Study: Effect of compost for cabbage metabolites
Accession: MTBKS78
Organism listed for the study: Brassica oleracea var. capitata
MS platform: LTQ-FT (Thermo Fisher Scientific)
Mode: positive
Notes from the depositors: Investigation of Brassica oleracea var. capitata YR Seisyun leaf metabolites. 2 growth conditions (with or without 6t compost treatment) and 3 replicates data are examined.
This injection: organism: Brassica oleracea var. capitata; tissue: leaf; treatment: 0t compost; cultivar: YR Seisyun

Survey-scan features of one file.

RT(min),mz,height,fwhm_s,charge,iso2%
47.91,380.041,1.2e4,18,-,-
47.94,235.165,2.7e4,56,-,-
47.96,664.491,3.9e4,101,-,-
47.96,382.029,3.4e4,6,-,-
47.96,188.019,3.3e4,15,-,-
47.96,345.282,1.7e4,31,-,-
47.96,310.310,1.3e4,26,-,-
47.96,818.914,1.3e4,23,-,-
47.96,1102.619,1.1e4,90,-,-
47.96,631.397,1.1e4,21,-,-
47.96,657.265,9.7e3,16,-,-
47.96,810.954,8.9e3,46,-,-
47.99,1123.716,4.6e4,195,-,-
47.99,555.175,2.3e4,55,-,-
47.99,377.047,9.9e3,18,-,-
48.02,353.268,2.8e4,8,-,-
48.02,309.997,2.5e4,16,-,-
48.02,189.018,1.7e4,21,-,-
48.04,693.421,3.4e4,13,-,-
48.04,1124.537,1.0e4,26,-,-
48.04,850.545,8.4e3,8,-,-
48.07,728.366,2.6e4,44,-,-
48.07,710.447,2.4e4,12,-,-
48.10,716.553,2.3e4,8,-,-
48.10,1104.705,2.2e4,7,-,-
48.10,986.605,2.0e4,15,-,-
48.10,117.590,1.4e4,77,-,-
48.10,641.270,1.4e4,118,-,-
48.10,562.320,1.4e4,24,-,-
48.13,363.181,1.3e4,48,-,-
48.18,826.515,2.0e4,8,-,-
48.18,1066.641,1.8e4,24,-,-
48.18,235.165,1.8e4,40,-,-
48.21,1220.785,8.8e3,13,-,-
48.24,609.291,3.4e4,17,-,-
48.24,327.271,3.2e4,17,-,-
48.24,308.000,3.0e4,17,-,-
48.24,686.447,2.3e4,26,-,-
48.24,1002.599,2.0e4,21,-,-
48.24,651.410,1.7e4,23,-,-
